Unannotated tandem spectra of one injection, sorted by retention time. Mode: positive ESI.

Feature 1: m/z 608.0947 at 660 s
380.2469:737 605.4369:999

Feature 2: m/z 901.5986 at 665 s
87.0441:15 99.0775:16 157.1233:22 175.1328:27 200.1244:17 417.2484:18 475.2889:23 533.3371:16 579.5282:13 591.3743:31 649.4125:20 707.4558:23 765.4950:17 824.5328:13 881.5896:18 899.1304:19 899.6240:25 901.5963:999

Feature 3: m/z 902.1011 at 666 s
87.0442:9 99.0801:10 117.0906:10 157.1218:18 200.1212:16 229.1421:11 359.2050:15 417.2434:23 475.2879:18 476.2881:9 533.3263:28 534.3322:10 591.3759:22 592.3871:10 605.5618:10 649.4136:29 650.4130:9 707.4565:19 765.5032:21 878.6012:12 879.0956:11 881.5792:10 882.5809:12 899.1122:15 899.6333:17 900.1099:13 902.0996:999

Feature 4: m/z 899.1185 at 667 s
87.0463:692 99.0841:329 117.0899:337 175.1400:324 200.1185:653 417.2156:406 417.2438:662 475.2870:901 476.3011:512 533.3292:926 534.3399:359 591.3664:824 592.3863:380 649.4099:999 707.4564:914 765.4980:611 766.4828:324 823.5357:440 878.5959:448 879.0986:538 881.5924:478 882.5812:380 899.1202:619

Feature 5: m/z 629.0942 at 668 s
458.1985:34 627.4167:35 629.0945:999

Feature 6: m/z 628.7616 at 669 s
438.2838:15 505.3308:22 621.4160:29 625.3895:16 628.7590:999

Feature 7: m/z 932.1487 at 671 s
447.2917:14 563.3787:14 564.3766:14 577.5204:13 579.5388:15 605.5466:21 621.4326:16 679.4577:19 795.5366:13 911.6346:15 930.6158:82 932.1461:999

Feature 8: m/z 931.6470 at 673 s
99.0848:14 117.0912:15 175.1304:12 186.1235:14 447.2984:13 505.3368:17 563.3795:11 577.5193:12 605.5561:14 621.4193:16 679.4605:26 680.4612:11 737.4978:12 911.6281:14 931.6431:999

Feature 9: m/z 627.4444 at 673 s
313.2013:81 331.2128:73 438.2831:69 447.2966:122 467.3109:76 505.3416:105 506.3405:92 542.0051:92 564.3657:68 623.7892:81 624.0351:999 624.3831:285 625.0422:165 625.3096:173 625.3937:86

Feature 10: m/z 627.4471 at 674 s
313.2046:94 331.2057:110 342.2137:80 351.2289:130 380.2491:76 389.2525:138 447.2922:250 467.3176:93 478.0020:80 496.3361:121 563.3708:159 621.4125:114 624.0345:999 624.3850:456 625.0352:203 625.3105:170

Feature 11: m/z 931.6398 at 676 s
87.0444:15 99.0830:27 157.1197:16 186.1259:16 200.1220:14 287.1808:12 359.2015:14 389.2570:16 447.3006:13 475.2902:31 533.3309:16 577.5142:15 649.4152:16 679.4617:11 707.4575:13 708.4684:11 737.5031:16 765.5083:25 795.5671:12 823.5327:13 911.6303:12 928.6510:15 929.1636:14 931.6352:999

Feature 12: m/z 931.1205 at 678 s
87.0435:11 200.1216:15 341.1990:16 359.2047:13 475.2961:17 533.3324:24 579.5443:10 591.3762:15 605.5462:11 649.4147:17 650.4252:10 707.4551:17 708.4611:10 765.4901:18 823.5403:14 881.5745:18 928.1581:11 928.6362:18 929.1321:23 931.1217:999

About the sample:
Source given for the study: food metagenome
Mass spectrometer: maXis
Sample: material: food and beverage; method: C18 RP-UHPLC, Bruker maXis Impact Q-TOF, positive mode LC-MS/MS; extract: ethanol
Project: Global Foodomics dataset 3500
Tags: food
